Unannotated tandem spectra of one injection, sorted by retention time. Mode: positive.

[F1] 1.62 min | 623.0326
287.948   4 | 289.942   5 | 290.927   4 | 331.954   10 | 351.963   7 | 353.955   5 | 391.974   4 | 393.970   20 | 413.977   11 | 415.973   13 | 455.988   17 | 457.984   6 | 475.993   20 | 477.989   36 | 478.990   5 | 540.006   99 | 541.007   12 | 558.016   32 | 559.020   4 | 623.033   100

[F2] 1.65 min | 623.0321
289.943   6 | 290.925   4 | 291.937   4 | 329.957   4 | 331.953   10 | 333.949   4 | 351.961   6 | 353.954   4 | 393.971   15 | 413.978   12 | 415.973   13 | 455.986   17 | 457.983   5 | 475.994   19 | 477.990   35 | 478.986   4 | 540.006   92 | 541.009   10 | 558.015   29 | 623.032   100

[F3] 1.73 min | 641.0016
432.978   10 | 582.014   12 | 602.023   100 | 603.043   24 | 640.997   13

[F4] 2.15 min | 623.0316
269.937   4 | 289.942   4 | 329.958   5 | 331.955   10 | 351.960   6 | 373.966   4 | 393.970   19 | 413.978   12 | 415.973   11 | 455.987   16 | 457.984   5 | 475.994   20 | 477.989   33 | 478.986   5 | 540.006   92 | 541.009   11 | 558.018   29 | 559.020   4 | 623.032   100

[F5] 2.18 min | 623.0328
287.946   4 | 289.944   6 | 329.959   4 | 331.953   12 | 333.949   4 | 351.958   10 | 393.971   20 | 413.977   14 | 415.973   13 | 455.987   17 | 457.983   5 | 475.995   22 | 477.989   37 | 478.988   5 | 540.006   99 | 541.010   11 | 558.017   30 | 559.023   4 | 623.032   100

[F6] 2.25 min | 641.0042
188.009   8 | 517.999   8 | 540.991   8 | 602.027   100 | 603.015   11 | 641.006   7

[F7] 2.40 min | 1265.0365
622.022   12 | 644.012   100 | 645.022   11 | 678.363   5 | 861.333   5

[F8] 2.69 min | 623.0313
289.942   4 | 329.958   4 | 331.953   9 | 351.961   9 | 353.954   4 | 373.962   4 | 393.971   19 | 413.976   12 | 415.972   13 | 455.987   17 | 457.982   7 | 475.993   22 | 477.989   38 | 478.986   5 | 540.006   100 | 541.009   12 | 558.016   31 | 623.033   97

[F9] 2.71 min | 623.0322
269.936   4 | 287.945   4 | 289.944   5 | 290.926   4 | 331.953   9 | 351.958   8 | 353.955   4 | 373.963   4 | 393.971   19 | 395.971   4 | 413.979   12 | 415.972   15 | 455.987   16 | 457.981   7 | 475.993   23 | 477.988   36 | 540.006   94 | 541.005   12 | 558.016   32 | 623.032   100

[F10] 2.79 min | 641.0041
280.978   10 | 426.047   10 | 481.120   10 | 538.005   14 | 540.008   14 | 554.151   10 | 602.029   100 | 603.021   20 | 604.033   11

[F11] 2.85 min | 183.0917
97.970   7 | 101.951   7 | 113.964   12 | 115.052   8 | 115.975   5 | 131.973   9 | 132.057   5 | 136.954   9 | 142.063   11 | 183.090   100

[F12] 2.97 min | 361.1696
176.090   6 | 188.969   7 | 189.044   12 | 203.063   11 | 204.064   24 | 205.084   6 | 208.091   6 | 217.066   6 | 230.052   6 | 231.089   8 | 232.100   7 | 245.109   92 | 246.112   13 | 247.868   6 | 255.171   6 | 260.152   6 | 286.091   6 | 314.169   6 | 316.180   100 | 317.183   26 | 333.156   6 | 342.163   9 | 361.174   12

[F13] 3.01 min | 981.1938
316.182   19 | 317.188   4 | 360.172   100 | 361.175   19 | 362.171   3

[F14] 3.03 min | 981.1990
245.109   3 | 246.996   2 | 316.182   23 | 317.184   11 | 360.170   100 | 361.176   30 | 362.181   6 | 622.028   4 | 643.997   3 | 723.148   2

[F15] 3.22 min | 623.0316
289.944   6 | 329.957   4 | 331.955   10 | 351.960   7 | 353.955   5 | 393.971   18 | 413.977   11 | 415.972   13 | 455.988   16 | 457.981   6 | 475.994   16 | 477.990   35 | 478.990   5 | 540.006   90 | 541.008   11 | 558.017   29 | 623.032   100

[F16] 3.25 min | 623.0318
287.948   5 | 289.943   6 | 291.937   4 | 331.954   10 | 351.960   8 | 353.956   6 | 393.971   21 | 395.965   4 | 413.976   13 | 415.972   13 | 455.987   19 | 457.982   5 | 475.994   20 | 477.989   37 | 540.006   99 | 541.009   11 | 558.017   31 | 623.032   100

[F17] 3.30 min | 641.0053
192.102   12 | 266.926   12 | 352.167   13 | 602.022   100 | 603.018   24 | 637.962   13

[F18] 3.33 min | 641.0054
140.070   10 | 241.136   10 | 414.956   11 | 415.223   22 | 497.020   10 | 507.209   10 | 540.017   13 | 602.022   100 | 603.022   20 | 619.963   12 | 622.021   21

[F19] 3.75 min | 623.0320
269.939   5 | 287.948   4 | 289.941   6 | 290.928   4 | 331.954   12 | 333.951   4 | 351.959   7 | 353.956   5 | 391.973   4 | 393.971   22 | 395.969   4 | 413.977   15 | 415.972   14 | 455.988   20 | 457.984   6 | 475.993   25 | 477.989   36 | 478.988   5 | 540.006   99 | 541.010   10 | 558.016   29 | 559.020   4 | 623.031   100

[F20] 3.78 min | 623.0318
289.943   5 | 331.953   10 | 351.961   6 | 353.954   4 | 373.967   4 | 393.970   19 | 395.966   4 | 413.979   12 | 415.973   13 | 455.986   17 | 457.984   6 | 475.993   20 | 477.989   36 | 478.988   5 | 540.006   92 | 541.010   11 | 558.017   32 | 623.032   100

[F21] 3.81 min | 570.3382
104.106   14 | 155.112   5 | 156.117   6 | 163.111   7 | 184.072   100 | 185.074   12 | 198.125   6 | 212.107   6 | 292.140   6 | 294.147   5 | 352.092   6 | 428.967   6 | 452.224   10 | 517.190   6 | 534.321   12 | 553.324   5

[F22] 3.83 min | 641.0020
178.125   12 | 261.117   17 | 437.012   13 | 497.037   12 | 497.082   12 | 518.016   17 | 602.017   100 | 603.026   20 | 622.059   19 | 635.902   13

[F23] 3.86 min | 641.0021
242.159   18 | 562.012   15 | 602.018   100 | 603.020   32 | 606.241   22 | 622.033   16

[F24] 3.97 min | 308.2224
103.055   2 | 129.107   2 | 131.970   2 | 136.074   2 | 178.123   5 | 179.131   6 | 190.119   2 | 192.146   2 | 192.887   2 | 216.136   2 | 236.877   3 | 248.881   2 | 262.215   7 | 290.213   47 | 291.215   9 | 308.223   100

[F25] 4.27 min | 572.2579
126.020   33 | 145.100   22 | 157.101   13 | 159.116   21 | 209.137   21 | 211.149   19 | 215.180   14 | 220.065   26 | 223.148   15 | 238.075   47 | 248.094   46 | 249.165   13 | 250.113   22 | 251.177   53 | 253.196   90 | 254.199   19 | 255.210   75 | 269.194   15 | 271.205   74 | 377.284   58 | 378.285   34 | 395.297   70 | 396.298   24 | 413.301   19 | 420.230   20 | 502.299   100 | 503.302   37 | 520.311   44

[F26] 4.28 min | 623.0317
269.938   4 | 287.949   5 | 289.942   6 | 290.929   4 | 291.939   5 | 311.949   4 | 329.957   5 | 331.954   11 | 351.960   9 | 353.954   4 | 373.964   4 | 393.970   20 | 395.966   4 | 413.977   14 | 415.971   13 | 455.987   19 | 457.985   6 | 475.993   23 | 477.989   41 | 478.988   5 | 540.005   100 | 541.010   12 | 558.017   33 | 559.024   4 | 623.032   95

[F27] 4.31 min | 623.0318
269.937   5 | 289.943   6 | 331.953   11 | 351.960   8 | 353.955   4 | 373.963   4 | 393.970   22 | 395.968   4 | 413.976   13 | 415.972   15 | 455.987   18 | 457.983   5 | 475.992   23 | 477.988   42 | 478.992   4 | 540.006   94 | 541.011   12 | 558.016   33 | 559.018   4 | 623.031   100

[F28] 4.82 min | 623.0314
269.936   4 | 287.948   4 | 289.942   6 | 291.937   4 | 331.953   11 | 351.959   7 | 353.955   4 | 373.962   4 | 393.970   20 | 413.979   12 | 415.973   12 | 455.988   19 | 457.982   6 | 475.993   20 | 477.990   35 | 478.988   5 | 540.006   93 | 541.009   11 | 558.016   31 | 559.021   4 | 623.032   100

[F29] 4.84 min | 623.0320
289.943   6 | 290.926   4 | 311.947   3 | 329.958   4 | 331.954   9 | 351.959   9 | 353.955   4 | 373.964   3 | 393.971   22 | 395.965   4 | 413.977   13 | 415.973   12 | 455.988   17 | 457.982   6 | 475.993   20 | 477.989   36 | 478.990   4 | 540.006   100 | 541.008   11 | 558.017   31 | 559.021   4 | 623.033   92

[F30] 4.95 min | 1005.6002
351.305   10 | 352.309   2 | 369.314   22 | 370.317   7 | 387.325   40 | 388.327   13 | 389.333   2 | 449.271   21 | 450.276   6 | 467.282   100 | 468.285   28 | 469.283   7

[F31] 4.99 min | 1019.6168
149.125   2 | 253.191   4 | 329.176   2 | 351.312   10 | 352.316   5 | 369.313   24 | 370.319   12 | 383.340   4 | 387.326   29 | 388.322   7 | 399.333   3 | 401.342   6 | 402.350   3 | 405.346   5 | 422.361   4 | 440.361   2 | 449.269   23 | 450.274   7 | 463.289   8 | 465.269   3 | 467.282   100 | 468.287   27 | 469.285   8 | 470.280   3 | 481.296   11 | 482.301   5 | 504.251   5 | 520.324   3

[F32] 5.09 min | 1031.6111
109.101   7 | 253.195   4 | 255.209   8 | 271.206   33 | 272.209   5 | 273.221   18 | 274.224   4 | 381.316   4 | 383.331   15 | 384.334   4 | 399.325   28 | 400.329   8 | 401.340   7 | 402.344   2 | 417.336   2 | 461.271   26 | 462.273   8 | 463.279   4 | 479.282   100 | 480.285   27 | 481.295   22 | 482.297   6

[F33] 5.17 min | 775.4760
383.329   6 | 401.340   21 | 402.344   8 | 463.286   27 | 464.290   8 | 465.288   3 | 481.297   100 | 482.300   33 | 483.299   9 | 484.301   2

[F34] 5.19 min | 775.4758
365.321   2 | 383.330   12 | 384.333   5 | 401.342   20 | 402.344   6 | 463.287   25 | 464.290   7 | 465.288   3 | 481.297   100 | 482.301   31 | 483.299   8 | 484.303   2

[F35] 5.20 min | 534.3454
133.099   6 | 145.100   10 | 147.116   4 | 161.131   7 | 199.146   4 | 213.164   5 | 215.180   5 | 227.179   5 | 231.173   8 | 241.194   4 | 255.213   6 | 275.235   5 | 355.191   9 | 365.316   15 | 366.320   5 | 369.205   4 | 383.331   65 | 384.332   17 | 385.336   4 | 401.341   100 | 402.343   22 | 454.391   6 | 459.344   7 | 463.288   31 | 464.290   11 | 465.289   4 | 481.299   16 | 482.307   4

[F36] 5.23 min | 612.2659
365.321   17 | 383.330   12 | 417.220   11 | 435.233   12 | 437.252   47 | 438.252   13 | 453.245   18 | 455.264   47 | 456.264   16 | 473.268   31 | 474.278   8 | 491.285   6 | 517.205   24 | 535.216   44 | 536.223   12 | 537.209   7 | 551.225   7 | 552.223   6 | 553.225   42 | 554.231   19 | 555.259   6 | 571.239   85 | 572.240   22 | 573.274   17 | 588.250   10 | 589.249   100 | 590.251   36 | 591.251   17

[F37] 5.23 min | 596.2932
459.347   3 | 519.242   2 | 537.266   2 | 555.266   13 | 556.272   6 | 557.269   2 | 573.277   100 | 574.280   28 | 575.279   11 | 591.287   8 | 592.292   4 | 596.294   2

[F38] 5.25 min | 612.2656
383.327   14 | 417.219   17 | 435.254   13 | 437.249   41 | 438.256   20 | 453.244   13 | 455.259   49 | 456.266   24 | 473.263   25 | 517.205   25 | 518.206   13 | 533.210   9 | 535.218   43 | 536.224   18 | 553.223   33 | 554.225   17 | 561.276   14 | 569.229   10 | 570.240   10 | 571.237   62 | 572.232   27 | 573.231   14 | 573.269   39 | 574.280   9 | 587.250   12 | 588.263   10 | 589.250   100 | 590.256   30

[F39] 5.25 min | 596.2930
365.327   2 | 381.257   3 | 459.347   4 | 537.251   3 | 555.269   22 | 556.268   6 | 557.265   2 | 560.240   3 | 571.247   2 | 573.277   100 | 574.276   30 | 575.273   9 | 591.289   12 | 592.280   4 | 592.319   2 | 593.292   3 | 596.292   4

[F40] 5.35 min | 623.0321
289.943   6 | 290.927   5 | 331.953   10 | 351.959   8 | 353.954   5 | 391.977   4 | 393.970   20 | 395.967   4 | 413.977   15 | 415.972   12 | 455.987   16 | 457.985   7 | 475.993   23 | 477.989   36 | 478.982   4 | 540.006   100 | 541.009   10 | 558.016   35 | 559.020   4 | 623.031   96

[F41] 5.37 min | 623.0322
287.946   4 | 289.942   7 | 290.927   4 | 291.940   4 | 329.958   4 | 331.955   9 | 351.960   8 | 373.964   4 | 393.972   23 | 395.964   4 | 413.976   15 | 415.973   14 | 455.988   23 | 457.984   7 | 475.994   26 | 477.990   36 | 478.985   5 | 540.007   100 | 541.008   11 | 558.018   32 | 559.018   4 | 623.032   96

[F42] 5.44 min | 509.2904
120.958   4 | 184.074   9 | 185.073   3 | 187.151   2 | 201.163   2 | 354.320   2 | 411.322   100 | 412.327   25 | 429.331   44 | 430.335   14 | 431.349   2

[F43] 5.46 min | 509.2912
128.076   2 | 184.076   7 | 213.976   2 | 255.204   3 | 275.194   2 | 411.321   100 | 411.380   3 | 412.329   22 | 413.334   3 | 429.335   46 | 430.334   8 | 431.331   4 | 453.357   3 | 491.287   2

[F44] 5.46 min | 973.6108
133.100   3 | 149.131   3 | 175.148   3 | 189.160   3 | 203.178   3 | 243.207   2 | 283.243   4 | 353.320   39 | 354.326   8 | 369.215   3 | 371.331   13 | 372.329   2 | 451.289   100 | 452.290   30 | 453.283   8

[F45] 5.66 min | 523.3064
104.109   12 | 105.071   4 | 109.097   6 | 110.101   4 | 124.997   5 | 145.102   4 | 147.113   4 | 152.058   4 | 184.073   100 | 185.074   13 | 197.162   5 | 253.196   4 | 254.202   5 | 291.190   4 | 309.157   4 | 337.269   9 | 338.271   5 | 351.189   4 | 383.332   5 | 415.055   5 | 423.323   14 | 424.331   5 | 425.338   22 | 426.340   12 | 441.334   17 | 442.339   8 | 443.345   9 | 521.343   5

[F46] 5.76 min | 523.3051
104.107   4 | 105.114   3 | 120.959   4 | 125.006   4 | 147.118   2 | 161.131   2 | 180.180   2 | 184.072   31 | 185.078   5 | 189.162   3 | 213.163   3 | 245.044   3 | 255.211   5 | 257.224   3 | 273.220   4 | 357.213   2 | 367.339   2 | 368.356   2 | 389.320   2 | 407.327   33 | 408.330   5 | 425.338   100 | 426.342   19 | 427.341   5 | 443.349   67 | 444.352   18 | 461.368   3 | 468.305   3

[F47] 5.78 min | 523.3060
95.088   4 | 119.092   7 | 120.954   13 | 124.997   4 | 137.131   4 | 152.109   4 | 161.130   3 | 184.074   35 | 213.159   4 | 215.178   4 | 245.050   4 | 255.204   4 | 273.217   5 | 303.180   3 | 314.271   4 | 367.351   5 | 407.330   31 | 408.331   11 | 425.339   100 | 426.344   30 | 427.338   4 | 428.354   3 | 443.350   58 | 444.350   11 | 459.334   4 | 461.364   5 | 462.365   7

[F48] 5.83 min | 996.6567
104.107   8 | 184.073   24 | 465.302   15 | 478.329   5 | 496.339   100 | 497.342   27 | 498.343   5

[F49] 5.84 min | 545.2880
142.938   68 | 144.936   3 | 160.953   3 | 175.147   4 | 215.181   5 | 424.978   2 | 437.202   4 | 494.008   4 | 545.290   100

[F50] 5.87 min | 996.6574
104.108   11 | 157.104   5 | 184.072   21 | 286.890   6 | 337.243   5 | 420.240   4 | 465.306   12 | 496.339   100 | 497.343   37 | 498.341   10 | 518.319   5 | 545.288   5 | 992.678   5

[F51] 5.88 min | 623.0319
204.974   4 | 269.938   4 | 287.947   5 | 289.945   6 | 291.939   4 | 329.958   4 | 331.956   11 | 333.950   4 | 351.958   8 | 353.954   4 | 393.970   21 | 395.967   4 | 413.977   14 | 415.973   12 | 455.989   20 | 457.984   6 | 475.994   21 | 477.989   40 | 478.991   7 | 540.006   100 | 541.009   12 | 558.017   31 | 559.021   4 | 623.032   95

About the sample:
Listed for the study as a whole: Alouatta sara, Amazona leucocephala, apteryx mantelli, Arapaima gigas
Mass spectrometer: maXis
Extract: methanol, 6x diluted
Method: Kinetex Polar C18, qTOF maXis, positive mode
Title: FB-IIN-GNPS Bile acids animal extracts 88 pos
